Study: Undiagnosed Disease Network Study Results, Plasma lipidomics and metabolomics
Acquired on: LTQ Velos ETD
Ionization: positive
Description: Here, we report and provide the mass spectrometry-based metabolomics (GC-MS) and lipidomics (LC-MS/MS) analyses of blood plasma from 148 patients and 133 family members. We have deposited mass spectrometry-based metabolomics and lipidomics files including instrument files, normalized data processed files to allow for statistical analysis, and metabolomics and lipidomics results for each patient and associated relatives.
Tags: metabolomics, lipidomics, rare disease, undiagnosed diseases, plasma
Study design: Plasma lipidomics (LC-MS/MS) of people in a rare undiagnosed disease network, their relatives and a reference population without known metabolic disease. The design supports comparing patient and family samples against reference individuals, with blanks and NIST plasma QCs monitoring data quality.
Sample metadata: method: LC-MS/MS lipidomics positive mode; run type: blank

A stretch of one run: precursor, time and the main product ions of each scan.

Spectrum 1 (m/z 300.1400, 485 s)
139.065, 2%
168.074, 9%
169.035, 3%
172.185, 10%
172.929, 6%
182.948, 4%
185.239, 6%
186.087, 5%
198.250, 3%
214.923, 3%
218.067, 6%
226.249, 8%
227.204, 6%
240.212, 11%
241.194, 7%
242.069, 2%
243.126, 5%
262.178, 6%
264.266, 7%
272.275, 3%
282.281, 74%
283.161, 100%

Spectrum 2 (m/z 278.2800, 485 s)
220.972, 3%
274.711, 1%
278.284, 100%

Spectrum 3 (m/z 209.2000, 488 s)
139.161, 11%
149.007, 85%
151.088, 7%
152.120, 3%
163.130, 5%
166.218, 10%
167.115, 72%
191.032, 100%

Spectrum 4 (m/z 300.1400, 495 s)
100.105, 18%
165.134, 7%
168.129, 13%
170.134, 7%
190.190, 7%
199.086, 21%
204.039, 7%
204.964, 4%
209.097, 7%
215.076, 6%
222.117, 4%
222.776, 3%
226.213, 5%
230.198, 4%
239.266, 11%
240.143, 11%
241.229, 6%
242.799, 10%
247.265, 4%
253.823, 12%
256.148, 16%
257.006, 6%
259.152, 8%
264.237, 4%
265.191, 5%
272.170, 5%
282.132, 74%
283.207, 100%

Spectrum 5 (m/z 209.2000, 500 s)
139.128, 7%
149.006, 100%
149.809, 6%
166.957, 58%
173.100, 2%
191.059, 87%

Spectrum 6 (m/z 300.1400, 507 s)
107.096, 5%
111.101, 8%
138.180, 10%
144.164, 7%
153.011, 9%
166.098, 4%
186.167, 3%
199.101, 3%
204.214, 4%
214.086, 5%
216.179, 8%
217.234, 3%
219.014, 2%
228.982, 6%
230.194, 3%
239.978, 10%
241.056, 10%
242.966, 26%
252.232, 7%
253.925, 4%
255.271, 18%
256.307, 2%
259.009, 4%
264.038, 4%
265.166, 3%
272.187, 18%
282.173, 70%
283.187, 100%

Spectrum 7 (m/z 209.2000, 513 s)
107.098, 3%
139.152, 3%
148.984, 100%
153.163, 3%
166.983, 46%
168.219, 5%
181.050, 4%
190.115, 2%
191.053, 75%

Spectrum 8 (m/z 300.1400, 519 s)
107.866, 3%
114.109, 2%
125.098, 2%
139.032, 6%
158.084, 5%
172.189, 2%
179.867, 4%
196.044, 9%
200.126, 4%
217.186, 4%
240.195, 19%
241.182, 4%
241.962, 4%
243.014, 7%
246.977, 2%
254.108, 6%
256.865, 7%
258.186, 4%
264.194, 5%
265.220, 9%
270.064, 7%
279.919, 5%
282.308, 51%
283.245, 100%

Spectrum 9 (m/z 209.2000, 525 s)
139.173, 5%
148.960, 77%
150.102, 3%
151.131, 5%
162.901, 4%
167.066, 39%
182.182, 4%
191.089, 100%

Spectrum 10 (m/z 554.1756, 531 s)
128.953, 100%
185.009, 11%
187.095, 12%
204.813, 14%
300.948, 13%
326.040, 16%
386.889, 18%
388.971, 12%
398.791, 16%
404.074, 14%
419.368, 13%
525.704, 13%

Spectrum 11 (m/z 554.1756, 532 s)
211.105, 11%
263.156, 16%
283.203, 12%
313.192, 30%
369.305, 17%
371.176, 9%
372.816, 12%
377.248, 11%
395.255, 9%
414.087, 9%
442.180, 10%
452.127, 22%
453.229, 10%
466.471, 13%
468.996, 100%
469.806, 12%
472.016, 36%
473.281, 19%
491.942, 9%
494.102, 24%
495.122, 14%
496.226, 37%
497.109, 17%
510.265, 14%
514.259, 17%
535.765, 20%
536.615, 77%
537.612, 97%

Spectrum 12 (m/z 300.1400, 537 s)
96.104, 3%
129.083, 3%
135.077, 6%
138.955, 2%
156.056, 3%
165.051, 5%
188.153, 3%
211.239, 2%
213.171, 7%
215.150, 6%
237.081, 8%
239.055, 6%
240.216, 11%
241.082, 6%
242.187, 6%
244.124, 5%
245.091, 3%
268.804, 3%
282.317, 82%
283.346, 100%

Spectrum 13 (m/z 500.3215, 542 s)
172.034, 6%
203.189, 6%
273.191, 3%
283.264, 3%
292.749, 6%
319.073, 3%
343.094, 5%
356.861, 4%
363.778, 3%
383.242, 5%
401.970, 4%
415.058, 100%
416.040, 4%
418.306, 12%
418.997, 16%
424.388, 5%
432.905, 6%
439.902, 13%
442.275, 21%
444.301, 4%
448.341, 3%
456.096, 7%
457.173, 8%
465.173, 7%
482.351, 23%
483.346, 69%
492.290, 10%
493.085, 6%

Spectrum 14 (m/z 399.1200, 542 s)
121.028, 1%
128.953, 7%
143.010, 1%
199.073, 13%
213.055, 44%
234.918, 4%
296.295, 2%
299.161, 4%
316.921, 2%
340.882, 10%
399.123, 100%

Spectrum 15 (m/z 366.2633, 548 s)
129.065, 5%
141.169, 4%
148.102, 7%
189.958, 5%
191.238, 4%
205.172, 7%
223.036, 4%
224.203, 5%
251.223, 24%
253.085, 5%
257.228, 5%
267.134, 4%
279.146, 100%
280.976, 46%
281.807, 5%
285.003, 6%
286.172, 7%
294.207, 6%
296.150, 5%
306.198, 18%
307.146, 7%
308.361, 8%
309.100, 8%
320.178, 6%
330.686, 11%
338.218, 14%
348.311, 52%
349.249, 41%

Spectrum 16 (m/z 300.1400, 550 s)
151.194, 4%
156.114, 4%
156.973, 4%
171.105, 3%
184.204, 5%
218.164, 13%
237.296, 4%
240.202, 11%
241.885, 10%
252.176, 2%
258.060, 13%
263.975, 5%
264.842, 3%
282.257, 66%
283.308, 100%

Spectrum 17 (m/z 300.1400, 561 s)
71.093, 4%
114.075, 4%
123.131, 5%
143.024, 2%
153.006, 6%
199.234, 4%
207.176, 4%
212.849, 6%
214.947, 8%
225.175, 5%
226.133, 5%
228.189, 4%
240.270, 9%
241.872, 15%
245.092, 3%
254.107, 13%
255.866, 10%
259.044, 6%
264.258, 4%
265.261, 5%
268.336, 4%
281.233, 4%
282.250, 73%
283.194, 100%

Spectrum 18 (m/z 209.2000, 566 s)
100.115, 5%
139.134, 4%
147.051, 2%
148.991, 100%
151.013, 3%
167.005, 59%
181.929, 8%
191.093, 85%

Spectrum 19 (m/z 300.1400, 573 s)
108.001, 12%
130.108, 4%
145.009, 4%
154.196, 11%
166.054, 2%
176.043, 8%
186.222, 4%
213.107, 9%
225.286, 7%
229.003, 9%
242.305, 12%
242.982, 6%
264.333, 15%
265.247, 5%
272.321, 10%
282.261, 84%
283.237, 100%

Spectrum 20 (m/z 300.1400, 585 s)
108.091, 2%
128.974, 6%
135.069, 9%
150.118, 4%
159.057, 8%
168.197, 3%
169.126, 3%
171.066, 7%
195.181, 2%
200.078, 2%
200.869, 4%
213.207, 3%
215.062, 13%
218.032, 3%
222.044, 5%
229.132, 10%
237.185, 11%
240.210, 24%
254.210, 3%
255.717, 12%
258.176, 7%
264.329, 17%
282.166, 100%
283.257, 54%

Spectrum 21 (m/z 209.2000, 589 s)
131.020, 2%
139.169, 5%
149.016, 100%
149.898, 2%
151.095, 3%
167.046, 40%
191.001, 87%

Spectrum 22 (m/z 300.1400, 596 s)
111.074, 4%
122.887, 5%
129.035, 9%
148.823, 5%
151.966, 5%
153.170, 15%
159.007, 9%
167.972, 6%
186.162, 8%
196.144, 17%
198.229, 14%
200.164, 7%
212.168, 10%
213.210, 6%
216.075, 14%
217.955, 6%
227.102, 6%
228.990, 8%
237.180, 8%
240.170, 18%
241.080, 10%
242.014, 14%
254.268, 13%
255.994, 12%
264.235, 9%
265.255, 6%
282.258, 100%
283.223, 93%

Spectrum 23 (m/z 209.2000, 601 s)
133.125, 7%
149.032, 100%
150.013, 2%
151.166, 2%
166.965, 27%
167.891, 5%
181.177, 3%
189.806, 8%
191.127, 81%
192.014, 3%

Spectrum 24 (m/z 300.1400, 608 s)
80.971, 5%
153.015, 14%
158.124, 10%
159.998, 12%
172.059, 12%
177.117, 12%
187.193, 11%
192.145, 3%
197.217, 12%
199.193, 8%
201.050, 15%
208.910, 4%
227.867, 6%
232.977, 6%
239.190, 10%
241.106, 19%
242.013, 8%
242.858, 10%
254.258, 8%
258.224, 14%
259.171, 2%
265.009, 3%
265.780, 5%
268.218, 18%
282.173, 100%
283.163, 94%
284.177, 5%
286.323, 3%

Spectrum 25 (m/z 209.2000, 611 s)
139.090, 5%
149.003, 100%
149.979, 3%
151.190, 2%
153.181, 4%
167.064, 38%
191.007, 80%

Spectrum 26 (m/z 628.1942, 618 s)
223.149, 18%
244.094, 15%
284.920, 10%
326.257, 26%
355.328, 42%
371.194, 100%
385.431, 13%
413.300, 9%
415.159, 31%
445.117, 16%
467.526, 14%
510.290, 17%
540.290, 10%
541.468, 10%
542.507, 18%
543.150, 34%
545.326, 10%
546.167, 19%
547.033, 17%
567.700, 12%
568.421, 32%
569.297, 21%
570.310, 57%
584.312, 20%
593.089, 29%
609.511, 38%
610.588, 49%
611.544, 48%

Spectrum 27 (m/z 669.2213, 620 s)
311.317, 18%
520.420, 7%
553.219, 11%
564.928, 9%
567.007, 9%
569.529, 14%
570.617, 12%
573.454, 11%
583.344, 7%
584.159, 62%
584.919, 25%
586.998, 100%
588.072, 14%
593.392, 19%
594.996, 11%
604.893, 11%
607.399, 7%
609.613, 22%
611.030, 65%
611.671, 11%
612.654, 11%
623.842, 13%
624.892, 21%
625.747, 7%
631.214, 9%
650.695, 12%
651.546, 31%
652.624, 14%

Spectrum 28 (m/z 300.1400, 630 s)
101.029, 2%
137.099, 4%
139.035, 6%
142.076, 6%
142.955, 5%
143.993, 7%
147.084, 9%
149.171, 3%
155.904, 6%
169.208, 4%
194.928, 3%
200.125, 3%
206.213, 5%
212.154, 11%
215.968, 3%
219.235, 7%
226.249, 3%
232.236, 3%
236.280, 3%
238.160, 4%
240.085, 11%
242.116, 3%
244.034, 3%
249.210, 5%
258.159, 3%
272.025, 4%
282.254, 38%
283.223, 100%

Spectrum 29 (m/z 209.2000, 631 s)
121.086, 3%
123.133, 4%
134.910, 3%
139.109, 4%
148.987, 90%
151.087, 5%
166.992, 47%
181.173, 4%
182.180, 6%
190.995, 100%

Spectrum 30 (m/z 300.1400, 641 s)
118.013, 10%
136.067, 6%
140.142, 19%
144.894, 4%
168.148, 7%
186.099, 14%
198.242, 5%
200.187, 35%
202.112, 10%
205.242, 5%
211.088, 16%
212.111, 11%
214.782, 6%
222.116, 25%
226.769, 5%
232.184, 7%
240.096, 11%
242.204, 20%
256.155, 15%
258.305, 44%
259.121, 4%
265.112, 7%
268.208, 14%
276.936, 4%
282.257, 80%
283.147, 100%

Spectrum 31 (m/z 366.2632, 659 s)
123.000, 8%
165.105, 7%
182.139, 4%
207.192, 5%
209.265, 3%
228.958, 5%
243.234, 3%
250.922, 3%
279.084, 100%
280.955, 27%
281.928, 13%
284.277, 12%
289.210, 4%
292.173, 2%
296.342, 3%
306.219, 5%
306.987, 5%
308.071, 9%
309.164, 11%
310.276, 3%
320.328, 6%
322.947, 9%
325.998, 4%
330.344, 7%
331.384, 11%
348.248, 37%
349.340, 38%
350.432, 2%

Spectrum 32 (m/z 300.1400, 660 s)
119.145, 3%
184.184, 6%
202.196, 4%
215.020, 3%
217.111, 3%
229.256, 5%
238.185, 3%
240.236, 3%
241.078, 10%
242.104, 13%
254.299, 7%
256.285, 10%
257.118, 4%
258.054, 5%
264.219, 6%
268.307, 3%
282.322, 88%
283.186, 100%

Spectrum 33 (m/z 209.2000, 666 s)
113.055, 2%
134.906, 2%
149.007, 100%
151.057, 2%
153.136, 3%
166.994, 48%
191.109, 84%

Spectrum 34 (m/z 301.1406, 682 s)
123.137, 4%
127.079, 4%
157.166, 4%
159.167, 3%
165.127, 2%
167.212, 5%
174.142, 6%
188.105, 4%
189.091, 20%
203.092, 4%
204.212, 7%
205.120, 5%
212.865, 15%
216.085, 4%
219.123, 4%
227.220, 21%
228.106, 3%
231.178, 3%
241.300, 28%
243.245, 35%
245.218, 9%
255.125, 4%
256.192, 7%
259.998, 10%
265.224, 15%
273.196, 4%
283.253, 100%
284.226, 26%

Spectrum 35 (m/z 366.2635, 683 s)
131.033, 7%
150.094, 6%
193.148, 6%
205.100, 11%
207.160, 6%
222.260, 5%
251.187, 10%
263.151, 8%
269.034, 6%
270.874, 6%
277.172, 7%
279.182, 100%
280.998, 53%
282.098, 9%
283.971, 9%
285.027, 12%
288.358, 6%
292.235, 5%
293.169, 6%
306.256, 21%
307.198, 15%
308.184, 12%
309.218, 10%
310.341, 6%
322.054, 21%
348.228, 85%
349.287, 51%
350.135, 6%

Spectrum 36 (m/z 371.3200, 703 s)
101.060, 29%
111.044, 73%
122.041, 3%
125.000, 3%
128.954, 60%
129.055, 100%
147.065, 22%
164.043, 4%
202.922, 5%
268.263, 22%
274.908, 8%
275.081, 3%
291.335, 4%
330.001, 3%
348.031, 4%
355.069, 5%
359.953, 3%
371.326, 9%

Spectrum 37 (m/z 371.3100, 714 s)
101.059, 36%
103.080, 3%
111.044, 79%
122.124, 4%
128.124, 3%
128.954, 49%
129.055, 100%
144.927, 4%
147.065, 22%
159.965, 3%
202.922, 5%
234.922, 4%
249.143, 3%
268.263, 26%
273.849, 4%
274.911, 8%
353.280, 3%
353.316, 3%
353.360, 5%
355.070, 5%

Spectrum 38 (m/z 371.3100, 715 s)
110.980, 8%
128.950, 44%
146.960, 32%
241.126, 29%
259.079, 100%
268.282, 11%
286.843, 4%
313.256, 4%
329.190, 3%
353.195, 7%
355.058, 8%

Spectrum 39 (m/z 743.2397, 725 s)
309.078, 13%
338.912, 12%
461.191, 44%
472.985, 13%
484.435, 21%
486.492, 16%
497.348, 18%
600.455, 16%
602.478, 18%
623.582, 15%
639.851, 13%
645.544, 15%
646.520, 16%
656.714, 12%
658.261, 71%
658.874, 21%
661.087, 77%
662.079, 33%
681.093, 24%
683.114, 19%
685.153, 49%
698.659, 37%
699.282, 26%
700.029, 15%
715.198, 15%
719.662, 13%
725.248, 100%
726.500, 15%

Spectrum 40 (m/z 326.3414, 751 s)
123.078, 3%
155.947, 2%
179.001, 4%
191.129, 2%
211.171, 3%
223.227, 4%
224.120, 2%
239.120, 26%
240.939, 3%
244.913, 9%
251.059, 7%
253.181, 4%
256.122, 3%
263.178, 2%
265.228, 7%
266.199, 6%
267.842, 5%
278.203, 3%
281.158, 4%
284.112, 2%
285.058, 3%
291.163, 3%
298.262, 4%
308.153, 21%
309.226, 11%
309.951, 3%
318.126, 4%
326.345, 100%

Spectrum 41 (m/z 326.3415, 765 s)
133.176, 8%
167.140, 7%
175.023, 6%
182.074, 10%
199.183, 8%
203.236, 14%
216.164, 6%
239.085, 78%
239.993, 8%
240.990, 34%
243.785, 13%
245.036, 17%
250.192, 6%
251.025, 19%
252.278, 7%
256.285, 12%
265.322, 22%
266.265, 9%
269.228, 7%
290.361, 12%
291.253, 6%
294.182, 6%
298.334, 9%
300.087, 7%
308.338, 100%
309.270, 27%
317.251, 6%
318.313, 20%

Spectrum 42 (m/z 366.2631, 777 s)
187.101, 5%
207.027, 9%
221.225, 6%
233.275, 7%
236.166, 7%
239.201, 7%
240.191, 9%
249.211, 5%
250.183, 6%
250.991, 5%
260.206, 4%
265.145, 5%
279.136, 100%
280.824, 32%
282.011, 4%
284.726, 16%
306.065, 9%
307.069, 3%
307.984, 13%
309.107, 14%
322.346, 4%
323.206, 4%
324.244, 6%
325.097, 5%
330.651, 7%
340.012, 5%
348.339, 74%
349.373, 48%

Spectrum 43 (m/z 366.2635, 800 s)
88.085, 72%
133.115, 5%
145.034, 6%
181.180, 5%
222.857, 6%
226.160, 9%
243.292, 7%
247.294, 5%
252.307, 6%
261.996, 8%
268.265, 9%
269.066, 6%
279.158, 100%
281.028, 25%
285.042, 9%
289.236, 5%
306.196, 8%
307.306, 22%
308.174, 33%
309.058, 8%
310.165, 5%
322.255, 15%
324.089, 5%
333.847, 8%
340.273, 4%
348.277, 62%
349.316, 95%
357.295, 9%

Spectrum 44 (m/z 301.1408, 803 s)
83.115, 12%
86.111, 8%
113.103, 36%
125.139, 5%
127.000, 4%
177.056, 11%
179.085, 10%
186.006, 15%
189.186, 3%
202.186, 4%
218.923, 36%
229.133, 10%
231.181, 11%
240.269, 78%
241.129, 43%
243.036, 7%
245.263, 15%
255.032, 15%
256.991, 20%
259.024, 17%
272.104, 14%
273.210, 16%
283.177, 100%
284.163, 49%

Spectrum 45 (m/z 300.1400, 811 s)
81.089, 4%
123.047, 4%
128.059, 2%
143.011, 4%
154.073, 3%
186.202, 8%
198.168, 10%
199.015, 9%
203.099, 7%
213.217, 8%
218.270, 4%
218.958, 3%
236.987, 6%
240.095, 10%
243.011, 4%
244.245, 2%
254.207, 13%
257.177, 6%
258.212, 11%
264.198, 15%
264.827, 11%
282.203, 100%
283.099, 76%

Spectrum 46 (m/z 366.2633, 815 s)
88.106, 46%
111.086, 3%
172.092, 4%
178.074, 4%
203.044, 3%
208.219, 5%
213.270, 3%
214.114, 4%
221.275, 3%
226.238, 6%
239.186, 4%
267.324, 3%
269.158, 2%
272.343, 5%
279.285, 100%
280.987, 13%
284.307, 2%
285.037, 10%
306.175, 12%
307.112, 6%
308.287, 6%
309.181, 7%
313.363, 5%
321.370, 4%
324.314, 4%
330.097, 3%
337.420, 3%
348.412, 42%

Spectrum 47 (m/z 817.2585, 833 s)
278.054, 24%
371.176, 14%
510.121, 14%
521.113, 14%
556.560, 12%
587.098, 14%
635.076, 19%
652.838, 17%
677.167, 41%
690.043, 13%
693.075, 17%
699.230, 19%
714.761, 16%
731.914, 68%
732.835, 20%
734.971, 100%
735.781, 34%
755.345, 15%
756.673, 31%
757.859, 21%
759.470, 27%
770.918, 13%
773.150, 30%
785.758, 30%
787.180, 19%
798.941, 48%
799.658, 34%
800.814, 42%

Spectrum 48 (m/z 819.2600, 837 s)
440.098, 25%
452.379, 20%
457.261, 19%
481.292, 24%
510.444, 21%
511.379, 26%
543.030, 30%
550.366, 25%
561.608, 33%
563.039, 30%
667.780, 36%
668.440, 20%
678.866, 21%
679.921, 25%
683.075, 29%
703.438, 26%
721.198, 24%
722.597, 23%
733.988, 72%
734.701, 63%
737.046, 100%
737.950, 51%
744.117, 43%
759.220, 25%
759.955, 26%
791.202, 33%
800.714, 74%
802.622, 40%

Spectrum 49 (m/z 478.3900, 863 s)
123.049, 2%
279.081, 2%
391.160, 100%
391.943, 2%
393.023, 14%
393.999, 3%
396.161, 2%
397.131, 13%
418.107, 4%
420.257, 10%
460.346, 15%
461.325, 8%
469.660, 5%
472.386, 3%

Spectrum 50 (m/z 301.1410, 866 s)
99.956, 9%
109.132, 22%
129.172, 13%
137.029, 7%
141.031, 15%
156.025, 6%
163.094, 21%
165.100, 6%
170.038, 35%
171.065, 16%
191.238, 24%
194.765, 15%
197.150, 16%
199.868, 13%
202.127, 20%
214.799, 16%
217.106, 29%
219.080, 44%
227.170, 24%
229.256, 14%
240.248, 97%
241.284, 52%
242.183, 8%
242.936, 30%
245.127, 31%
255.280, 47%
283.255, 100%
284.220, 97%

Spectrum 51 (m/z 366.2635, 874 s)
86.119, 6%
123.129, 5%
128.978, 13%
164.867, 7%
203.095, 6%
205.235, 4%
208.231, 6%
228.211, 4%
246.102, 5%
258.150, 9%
262.074, 5%
263.028, 7%
269.856, 5%
278.315, 9%
279.159, 100%
281.016, 44%
282.234, 18%
284.882, 46%
306.190, 35%
307.148, 6%
308.112, 23%
308.997, 15%
322.326, 6%
323.171, 5%
324.246, 10%
331.238, 20%
348.356, 71%
349.386, 66%
